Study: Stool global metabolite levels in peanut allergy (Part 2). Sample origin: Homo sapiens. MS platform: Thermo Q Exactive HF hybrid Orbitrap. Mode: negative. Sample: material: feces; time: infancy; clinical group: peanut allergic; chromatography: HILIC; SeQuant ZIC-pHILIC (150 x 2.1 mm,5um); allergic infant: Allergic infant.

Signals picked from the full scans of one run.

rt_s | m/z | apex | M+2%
498 | 216.099 | 1.0e5 | -
498 | 102.055 | 7.8e4 | -
498 | 199.097 | 6.7e4 | -
498 | 167.034 | 5.7e4 | -
498 | 163.093 | 5.1e4 | -
498 | 148.075 | 5.1e4 | -
498 | 330.167 | 4.6e4 | -
499 | 131.071 | 3.0e5 | -
499 | 293.115 | 1.6e5 | -
499 | 165.055 | 1.2e5 | -
499 | 88.039 | 8.3e4 | -
499 | 103.998 | 7.1e4 | -
499 | 113.023 | 6.9e4 | -
499 | 316.151 | 6.8e4 | -
499 | 277.074 | 6.7e4 | -
499 | 166.957 | 6.2e4 | -
499 | 182.057 | 5.1e4 | -
499 | 375.070 | 4.8e4 | -
499 | 369.104 | 4.7e4 | -
499 | 122.024 | 4.2e4 | -
501 | 96.969 | 8.3e4 | -
501 | 115.076 | 8.2e4 | -
501 | 129.060 | 7.0e4 | -
501 | 74.990 | 5.0e4 | -
501 | 199.076 | 4.6e4 | -
501 | 235.065 | 4.2e4 | -
502 | 217.108 | 2.4e5 | -
502 | 121.029 | 1.3e5 | -
502 | 346.081 | 1.2e5 | -
502 | 343.124 | 1.0e5 | -
502 | 313.114 | 9.9e4 | -
502 | 171.138 | 7.0e4 | -
502 | 320.103 | 7.0e4 | -
502 | 560.219 | 6.6e4 | -
502 | 225.064 | 6.5e4 | -
502 | 108.050 | 5.5e4 | -
502 | 160.074 | 5.0e4 | -
502 | 99.044 | 3.9e4 | -
504 | 103.039 | 1.3e5 | -
504 | 406.112 | 1.3e5 | -
504 | 281.112 | 7.1e4 | -
504 | 327.101 | 5.4e4 | -
504 | 176.056 | 4.8e4 | -
504 | 150.048 | 4.5e4 | -
504 | 93.000 | 4.3e4 | -
504 | 155.010 | 4.1e4 | -
504 | 392.137 | 4.1e4 | -
504 | 173.020 | 4.0e4 | -
504 | 346.162 | 4.0e4 | -
504 | 134.960 | 3.9e4 | -
505 | 380.167 | 2.0e5 | -
505 | 87.044 | 1.2e5 | -
505 | 325.077 | 9.2e4 | -
505 | 111.019 | 8.1e4 | -
505 | 89.038 | 7.0e4 | -
505 | 90.027 | 6.1e4 | -
505 | 491.199 | 6.0e4 | -
505 | 123.901 | 4.8e4 | -
505 | 94.996 | 4.5e4 | -
507 | 376.136 | 2.8e5 | -
507 | 189.087 | 2.5e5 | -
507 | 143.046 | 2.0e5 | -
507 | 143.107 | 1.8e5 | -
507 | 350.109 | 7.4e4 | -
507 | 181.050 | 7.2e4 | -
507 | 313.085 | 5.7e4 | -
507 | 410.167 | 4.2e4 | -
507 | 155.012 | 4.0e4 | -
508 | 236.079 | 1.0e5 | -
508 | 215.103 | 9.1e4 | -
508 | 179.013 | 8.0e4 | -
508 | 171.041 | 5.9e4 | -
508 | 129.055 | 5.5e4 | -
508 | 150.048 | 5.1e4 | -
508 | 513.194 | 5.1e4 | -
508 | 89.009 | 5.1e4 | -
508 | 146.014 | 4.0e4 | -
511 | 131.034 | 1.8e5 | -
511 | 115.076 | 8.1e4 | -
511 | 72.992 | 5.6e4 | -
511 | 146.077 | 4.8e4 | -
511 | 92.021 | 4.5e4 | -
511 | 182.043 | 3.9e4 | -
512 | 171.066 | 2.9e5 | -
512 | 233.078 | 2.5e5 | -
512 | 367.136 | 2.2e5 | -
512 | 161.045 | 1.7e5 | -
512 | 192.033 | 1.4e5 | -
512 | 147.029 | 1.3e5 | -
512 | 283.264 | 7.5e4 | -
512 | 154.062 | 7.0e4 | -
512 | 140.035 | 6.7e4 | -
512 | 127.039 | 5.3e4 | -
512 | 103.998 | 4.0e4 | -
512 | 165.040 | 3.9e4 | -
514 | 179.012 | 1.9e5 | -
514 | 235.008 | 1.5e5 | -
514 | 164.071 | 1.5e5 | -
514 | 113.024 | 1.2e5 | -
514 | 298.079 | 1.2e5 | -
514 | 313.043 | 1.0e5 | -
514 | 337.095 | 9.7e4 | -
514 | 441.173 | 8.6e4 | -
514 | 242.078 | 8.1e4 | -
514 | 202.072 | 7.7e4 | -
514 | 83.013 | 7.1e4 | -
514 | 258.146 | 6.1e4 | -
514 | 85.028 | 6.0e4 | -
514 | 72.992 | 5.9e4 | -
514 | 548.184 | 5.5e4 | -
514 | 96.976 | 5.0e4 | -
514 | 314.055 | 4.4e4 | -
514 | 245.078 | 4.3e4 | -
514 | 94.963 | 4.3e4 | -
514 | 319.097 | 4.0e4 | -
514 | 378.121 | 4.0e4 | -
515 | 152.023 | 2.3e5 | -
515 | 216.087 | 2.0e5 | -
515 | 302.107 | 1.2e5 | 7
515 | 103.039 | 1.0e5 | -
515 | 121.029 | 9.3e4 | -
515 | 309.100 | 6.4e4 | -
515 | 281.088 | 4.8e4 | -
515 | 152.082 | 4.3e4 | -
515 | 108.019 | 4.2e4 | -
515 | 409.158 | 3.9e4 | -
517 | 331.089 | 3.1e5 | -
517 | 173.008 | 3.1e5 | -
517 | 176.092 | 2.7e5 | -
517 | 142.050 | 2.2e5 | -
517 | 179.098 | 1.8e5 | -
517 | 187.097 | 1.4e5 | -
517 | 370.135 | 1.3e5 | -
517 | 147.029 | 1.1e5 | -
517 | 247.119 | 1.0e5 | -
517 | 325.041 | 1.0e5 | -
517 | 129.019 | 6.5e4 | -
517 | 351.110 | 4.4e4 | -
517 | 261.135 | 4.2e4 | -
517 | 83.013 | 4.2e4 | -
517 | 270.110 | 4.0e4 | -
517 | 144.030 | 4.0e4 | -
517 | 222.098 | 4.0e4 | -
517 | 340.101 | 3.9e4 | -
519 | 131.071 | 2.5e5 | -
519 | 179.021 | 1.3e5 | -
519 | 111.019 | 8.9e4 | -
519 | 95.979 | 6.5e4 | -
519 | 129.055 | 6.3e4 | -
519 | 129.061 | 4.6e4 | -
519 | 399.134 | 4.4e4 | -
519 | 117.019 | 4.0e4 | -
520 | 151.058 | 2.4e5 | -
520 | 131.090 | 1.0e5 | -
520 | 182.027 | 5.7e4 | -
520 | 93.044 | 5.2e4 | -
522 | 273.109 | 1.3e5 | -
522 | 180.052 | 1.2e5 | -
522 | 115.039 | 1.0e5 | -
522 | 96.969 | 9.5e4 | -
522 | 329.074 | 8.0e4 | -
522 | 197.022 | 7.5e4 | -
522 | 150.042 | 6.8e4 | -
522 | 221.066 | 6.1e4 | -
523 | 181.036 | 1.8e5 | -
523 | 91.039 | 7.8e4 | -
523 | 316.151 | 5.8e4 | -
523 | 243.062 | 5.1e4 | -
523 | 171.066 | 4.4e4 | -
525 | 214.021 | 1.3e5 | -
525 | 146.082 | 6.5e4 | -
525 | 103.998 | 3.9e4 | -
526 | 414.161 | 1.1e5 | -
526 | 121.029 | 1.0e5 | -
527 | 191.019 | 1.5e5 | -
527 | 157.050 | 9.2e4 | -
527 | 115.076 | 7.1e4 | -
527 | 258.098 | 6.5e4 | -
527 | 327.106 | 6.3e4 | -
527 | 175.113 | 4.1e4 | -
529 | 128.035 | 6.0e4 | -
529 | 232.082 | 5.9e4 | -
529 | 129.055 | 4.4e4 | -
530 | 93.034 | 1.4e5 | -
530 | 366.140 | 5.7e4 | -
530 | 123.901 | 4.4e4 | -
531 | 117.055 | 1.2e5 | -
531 | 127.039 | 9.8e4 | -
531 | 80.011 | 5.1e4 | -
531 | 91.039 | 5.1e4 | -
531 | 294.120 | 4.0e4 | -
533 | 396.162 | 1.7e5 | -
533 | 146.082 | 9.1e4 | -
533 | 87.008 | 7.8e4 | -
533 | 94.963 | 4.6e4 | -
533 | 215.023 | 4.2e4 | -
533 | 238.068 | 3.9e4 | -
533 | 175.030 | 3.9e4 | -
534 | 145.050 | 2.2e5 | -
534 | 187.035 | 1.2e5 | -
534 | 412.146 | 5.2e4 | -
536 | 85.029 | 5.5e4 | -
536 | 123.901 | 5.3e4 | -
537 | 237.061 | 7.2e4 | -
537 | 138.531 | 6.7e4 | -
538 | 116.092 | 7.9e4 | -
538 | 237.040 | 6.1e4 | -
540 | 217.108 | 3.0e5 | -
540 | 111.019 | 1.2e5 | -
540 | 321.130 | 1.1e5 | -
540 | 103.039 | 1.1e5 | -
540 | 219.098 | 8.4e4 | -
540 | 175.061 | 7.4e4 | -
540 | 260.078 | 7.0e4 | -
540 | 129.074 | 6.4e4 | -
540 | 102.055 | 4.8e4 | -
541 | 121.029 | 1.6e5 | -
541 | 441.172 | 8.2e4 | -
541 | 95.979 | 6.7e4 | -
541 | 91.039 | 6.5e4 | -
541 | 123.901 | 6.3e4 | -
541 | 131.090 | 5.7e4 | -
541 | 258.056 | 4.7e4 | -
541 | 171.139 | 4.3e4 | -
541 | 179.034 | 4.2e4 | -
543 | 204.087 | 2.0e5 | -
543 | 256.059 | 1.6e5 | -
543 | 300.350 | 1.2e5 | -
543 | 117.068 | 6.5e4 | -
543 | 267.109 | 6.0e4 | -
543 | 101.059 | 5.5e4 | -
543 | 94.996 | 4.4e4 | -
544 | 195.087 | 2.7e5 | -
544 | 352.125 | 1.1e5 | -
544 | 96.969 | 8.8e4 | -
544 | 138.531 | 7.3e4 | -
544 | 337.161 | 6.2e4 | -
544 | 113.024 | 5.1e4 | -
544 | 285.083 | 4.7e4 | -
544 | 173.056 | 4.5e4 | -
544 | 443.132 | 4.2e4 | -
544 | 117.018 | 4.0e4 | -
544 | 474.183 | 3.9e4 | -
546 | 248.060 | 1.4e5 | -
546 | 142.050 | 1.1e5 | -
546 | 215.092 | 9.8e4 | -
546 | 90.027 | 5.7e4 | -
546 | 160.061 | 5.1e4 | -
547 | 173.045 | 1.7e5 | -
547 | 202.072 | 1.0e5 | -
547 | 115.775 | 7.1e4 | -
547 | 116.368 | 6.8e4 | -
547 | 337.163 | 6.6e4 | -
547 | 326.109 | 5.3e4 | -
547 | 293.114 | 4.1e4 | -
548 | 300.351 | 2.0e5 | -
548 | 161.045 | 1.7e5 | -
548 | 117.068 | 1.1e5 | -
548 | 417.162 | 5.9e4 | -
548 | 103.998 | 5.9e4 | -
548 | 113.023 | 5.4e4 | -
548 | 181.050 | 4.9e4 | -
548 | 120.037 | 4.8e4 | -
548 | 234.169 | 4.7e4 | -
548 | 156.063 | 3.9e4 | -
550 | 403.146 | 2.7e5 | -
550 | 149.078 | 2.3e5 | -
550 | 149.012 | 2.1e5 | -
550 | 392.120 | 1.6e5 | -
550 | 275.075 | 1.5e5 | -
550 | 127.039 | 8.5e4 | -
550 | 115.076 | 7.5e4 | -
550 | 281.088 | 6.2e4 | -
550 | 80.011 | 6.2e4 | -
550 | 165.055 | 6.0e4 | -
550 | 96.976 | 5.6e4 | -
550 | 154.061 | 5.1e4 | -
550 | 342.119 | 4.8e4 | -
550 | 89.039 | 4.7e4 | -
550 | 321.100 | 4.6e4 | -
551 | 105.038 | 9.5e4 | -
551 | 411.131 | 9.1e4 | -
551 | 131.045 | 8.8e4 | -
551 | 104.999 | 7.1e4 | -
551 | 123.901 | 6.7e4 | -
551 | 165.019 | 6.6e4 | -
551 | 253.166 | 5.7e4 | -
551 | 288.073 | 5.0e4 | -
551 | 134.960 | 4.4e4 | -
551 | 94.996 | 4.3e4 | -
553 | 149.077 | 2.4e5 | -
553 | 299.098 | 2.1e5 | -
553 | 88.039 | 1.6e5 | -
553 | 106.022 | 8.8e4 | -
553 | 282.084 | 8.5e4 | -
553 | 142.050 | 8.1e4 | -
553 | 212.041 | 5.7e4 | -
553 | 155.001 | 5.2e4 | -
553 | 367.105 | 4.8e4 | -
553 | 109.028 | 4.8e4 | -
553 | 431.141 | 4.5e4 | -
553 | 329.109 | 4.4e4 | -
553 | 122.967 | 4.1e4 | -
553 | 219.031 | 4.0e4 | -
555 | 307.084 | 1.3e5 | -
555 | 263.058 | 1.3e5 | -
555 | 131.034 | 9.7e4 | -
555 | 104.999 | 8.2e4 | -
555 | 219.051 | 7.6e4 | -
555 | 337.095 | 7.1e4 | -
555 | 531.187 | 6.9e4 | -
555 | 154.062 | 5.3e4 | -
555 | 323.098 | 5.2e4 | -
555 | 378.121 | 4.8e4 | -
556 | 277.002 | 2.7e5 | -
556 | 149.011 | 1.5e5 | -
556 | 87.044 | 1.2e5 | -
556 | 135.066 | 9.2e4 | -
556 | 212.023 | 8.0e4 | -
556 | 223.082 | 8.0e4 | -
556 | 91.039 | 6.9e4 | -
556 | 101.060 | 6.3e4 | -
556 | 242.114 | 5.8e4 | -
556 | 327.093 | 5.5e4 | -
556 | 253.019 | 5.4e4 | -
556 | 292.104 | 4.5e4 | -
556 | 159.066 | 4.1e4 | -
558 | 277.169 | 2.6e5 | -
558 | 114.033 | 2.2e5 | -
558 | 114.077 | 2.2e5 | -
558 | 498.177 | 1.6e5 | -
558 | 577.162 | 1.0e5 | -
558 | 290.107 | 8.5e4 | -
558 | 313.114 | 7.6e4 | -
558 | 172.097 | 5.8e4 | -
558 | 148.043 | 5.5e4 | -
558 | 185.093 | 5.1e4 | -
559 | 378.104 | 2.1e5 | -
559 | 259.076 | 1.7e5 | -
559 | 87.008 | 1.6e5 | -
559 | 103.039 | 9.3e4 | -
559 | 111.019 | 8.9e4 | -
559 | 171.139 | 7.3e4 | -
559 | 340.082 | 6.7e4 | -
559 | 229.083 | 5.7e4 | -
559 | 103.998 | 5.1e4 | -
559 | 147.029 | 4.8e4 | -
561 | 246.098 | 2.0e5 | -
561 | 222.044 | 1.2e5 | -
561 | 201.124 | 8.8e4 | -
561 | 300.039 | 6.4e4 | -
561 | 747.353 | 5.0e4 | -
561 | 98.966 | 4.8e4 | -
561 | 171.077 | 4.7e4 | -
561 | 116.927 | 4.5e4 | -
561 | 122.975 | 4.4e4 | -
561 | 159.066 | 4.3e4 | -
561 | 373.173 | 4.1e4 | -
562 | 117.055 | 1.3e5 | -
562 | 251.077 | 1.1e5 | -
562 | 220.028 | 1.0e5 | -
562 | 160.061 | 9.9e4 | -
562 | 145.050 | 9.5e4 | -
562 | 346.162 | 7.9e4 | -
562 | 300.353 | 6.3e4 | -
562 | 163.098 | 6.2e4 | -
562 | 232.065 | 6.1e4 | -
562 | 366.141 | 4.4e4 | -
562 | 181.014 | 4.0e4 | -
562 | 275.996 | 3.9e4 | -
564 | 284.082 | 1.8e5 | -
564 | 237.062 | 1.5e5 | -
564 | 356.031 | 1.1e5 | -
564 | 154.014 | 1.1e5 | -
564 | 216.099 | 1.0e5 | -
564 | 256.059 | 1.0e5 | -
564 | 115.076 | 8.2e4 | -
564 | 115.052 | 6.8e4 | -
564 | 198.038 | 6.2e4 | -
564 | 131.090 | 5.4e4 | -
564 | 499.180 | 4.7e4 | -
564 | 173.045 | 4.7e4 | -
564 | 129.055 | 4.6e4 | -
564 | 113.767 | 4.6e4 | -
564 | 117.018 | 4.4e4 | -
564 | 113.024 | 4.4e4 | -
564 | 309.100 | 4.2e4 | -
564 | 162.040 | 4.1e4 | -
564 | 114.344 | 4.1e4 | -
564 | 379.108 | 3.9e4 | -
566 | 170.996 | 2.5e5 | -
566 | 120.069 | 2.0e5 | -
566 | 154.048 | 1.0e5 | -
566 | 171.041 | 9.4e4 | -
566 | 203.092 | 8.2e4 | -
566 | 335.146 | 7.1e4 | -
566 | 94.963 | 4.6e4 | -
566 | 131.034 | 4.4e4 | -
566 | 111.044 | 4.3e4 | -
566 | 122.024 | 4.2e4 | -
